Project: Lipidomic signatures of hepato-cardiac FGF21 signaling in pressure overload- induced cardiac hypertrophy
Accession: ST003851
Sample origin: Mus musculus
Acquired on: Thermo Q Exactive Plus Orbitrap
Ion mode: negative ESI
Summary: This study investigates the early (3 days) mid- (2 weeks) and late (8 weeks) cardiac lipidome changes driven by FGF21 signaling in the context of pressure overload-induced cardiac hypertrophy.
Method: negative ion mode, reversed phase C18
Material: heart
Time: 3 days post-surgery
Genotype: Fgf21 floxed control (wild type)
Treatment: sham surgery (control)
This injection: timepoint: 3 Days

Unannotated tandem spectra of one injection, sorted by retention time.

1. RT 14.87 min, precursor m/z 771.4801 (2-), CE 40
other peaks, <20% | 280.236,283.243,463.230,799.496,1215.713,1263.718
main peaks, >20% | 152.995,279.233,327.234,415.228

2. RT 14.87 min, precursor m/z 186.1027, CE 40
other peaks, <20% | 69.013,92.994,99.925,116.994,142.897,145.076,158.892,170.071
main peaks, >20% | 186.103

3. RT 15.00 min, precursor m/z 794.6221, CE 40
other peaks, <20% | 173.060,191.034,204.042,218.058,233.083,248.106,287.130
main peaks, >20% | 219.066,779.599,794.623

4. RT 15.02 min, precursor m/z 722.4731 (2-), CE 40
other peaks, <20% | 278.222,280.235,283.263,413.210,415.227,419.258,1166.727
main peaks, >20% | 152.995,277.217,279.233

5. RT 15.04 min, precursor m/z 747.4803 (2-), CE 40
other peaks, <20% | 152.995,280.236,283.241,327.233,423.327,463.226,1167.719,1215.724
main peaks, >20% | 279.233,415.227

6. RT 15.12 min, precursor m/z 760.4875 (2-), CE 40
other peaks, <20% | 280.237,306.254,441.241,628.523,1193.743
main peaks, >20% | 152.995,279.233,305.249,327.233,415.225

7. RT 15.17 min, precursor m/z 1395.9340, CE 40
other peaks, <20% | 253.218,363.196,433.236
main peaks, >20% | 152.995,227.201,279.233,415.227,643.436,695.467,1395.934

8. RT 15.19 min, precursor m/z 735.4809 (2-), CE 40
other peaks, <20% | 152.995,303.233,304.237,317.001,416.230,439.224,1167.715
main peaks, >20% | 279.233,280.236,415.227

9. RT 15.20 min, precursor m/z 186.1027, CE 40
other peaks, <20% | 116.994,142.897,161.981,170.071
main peaks, >20% | 186.103

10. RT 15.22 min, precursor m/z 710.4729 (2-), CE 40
other peaks, <20% | 254.221,389.214,415.227,672.495,1015.708,1259.822
main peaks, >20% | 152.995,253.217,279.233,280.237

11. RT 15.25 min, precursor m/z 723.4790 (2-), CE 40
other peaks, <20% | 152.995,281.239,415.227,416.230,417.232,592.866,1168.732,1169.725
main peaks, >20% | 279.233,280.236

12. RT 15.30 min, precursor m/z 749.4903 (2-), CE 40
other peaks, <20% | 282.254,325.331,327.234,329.247,416.230
main peaks, >20% | 152.995,279.233,280.236,281.248,415.227

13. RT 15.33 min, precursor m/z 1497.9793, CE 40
other peaks, <20% | 433.236,695.467,745.483
main peaks, >20% | 152.995,279.232,281.248,415.226,697.483,743.468,1497.982

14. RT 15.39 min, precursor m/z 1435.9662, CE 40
other peaks, <20% | 403.227,433.238,831.463
main peaks, >20% | 152.995,267.233,279.233,415.226,683.467,695.468,1435.967

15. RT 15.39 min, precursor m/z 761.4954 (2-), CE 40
other peaks, <20% | 280.237,283.242,308.268,327.234,606.384,1195.767
main peaks, >20% | 152.995,279.233,307.264,415.227

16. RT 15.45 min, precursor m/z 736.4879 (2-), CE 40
other peaks, <20% | 141.717,152.994,280.237,281.248,303.232,1081.377,1193.765
main peaks, >20% | 279.233,305.249,415.228

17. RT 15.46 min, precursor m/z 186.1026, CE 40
other peaks, <20% | 53.945,70.062,88.005,116.994,134.013,145.076,158.892,166.990
main peaks, >20% | 170.071,186.103

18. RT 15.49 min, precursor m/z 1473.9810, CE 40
other peaks, <20% | 281.248,433.236,695.468,697.483,719.467,721.483
main peaks, >20% | 152.995,279.233,415.226,1473.982

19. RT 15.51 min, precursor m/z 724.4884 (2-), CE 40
other peaks, <20% | 152.995,282.252,415.226,416.230,417.241,1168.731,1170.747
main peaks, >20% | 279.232,280.236,281.248

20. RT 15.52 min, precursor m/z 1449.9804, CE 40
other peaks, <20% | 433.236,831.460,833.476
main peaks, >20% | 152.995,279.233,281.248,415.227,695.468,697.483,1449.982

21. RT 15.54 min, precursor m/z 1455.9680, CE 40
other peaks, <20% | 280.237,281.241,415.227
main peaks, >20% | 152.995,239.238,279.233,375.233,695.467,703.473,1455.975

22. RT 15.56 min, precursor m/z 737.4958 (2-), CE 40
other peaks, <20% | 152.995,280.236,305.249,308.267,415.227,416.231,1195.767,1196.769
main peaks, >20% | 279.233,307.264

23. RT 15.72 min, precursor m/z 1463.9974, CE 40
other peaks, <20% | 295.264,433.237,697.480,709.488
main peaks, >20% | 152.995,279.233,415.227,695.467,711.498,1463.998

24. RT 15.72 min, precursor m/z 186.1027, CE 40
other peaks, <20% | 92.994,99.925,115.919,116.994,145.076
main peaks, >20% | 170.072,186.103

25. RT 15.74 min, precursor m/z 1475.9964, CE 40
other peaks, <20% | 281.248,307.264,695.467,697.483,721.483,723.499
main peaks, >20% | 152.995,279.233,415.227,1475.997

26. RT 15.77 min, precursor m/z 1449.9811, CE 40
other peaks, <20% | 280.236,281.248,433.236,696.469
main peaks, >20% | 152.995,279.233,415.226,695.468,697.482,1449.981

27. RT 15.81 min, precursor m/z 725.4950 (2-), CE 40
other peaks, <20% | 152.995,280.236,282.253,415.226,417.245,593.376,725.502,1169.744
main peaks, >20% | 279.233,281.248

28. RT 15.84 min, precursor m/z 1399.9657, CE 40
other peaks, <20% | 96.968,281.250,391.226,409.238,807.463
main peaks, >20% | 152.995,255.233,279.232,671.468,1399.966

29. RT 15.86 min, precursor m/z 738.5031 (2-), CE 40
other peaks, <20% | 152.994,280.236,309.279,415.226,738.508,1108.100,1198.789
main peaks, >20% | 279.233,281.249,307.264

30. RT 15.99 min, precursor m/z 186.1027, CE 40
other peaks, <20% | 92.995,99.925,115.919,116.995,125.096,127.888,145.076,158.892,170.072
main peaks, >20% | 186.103
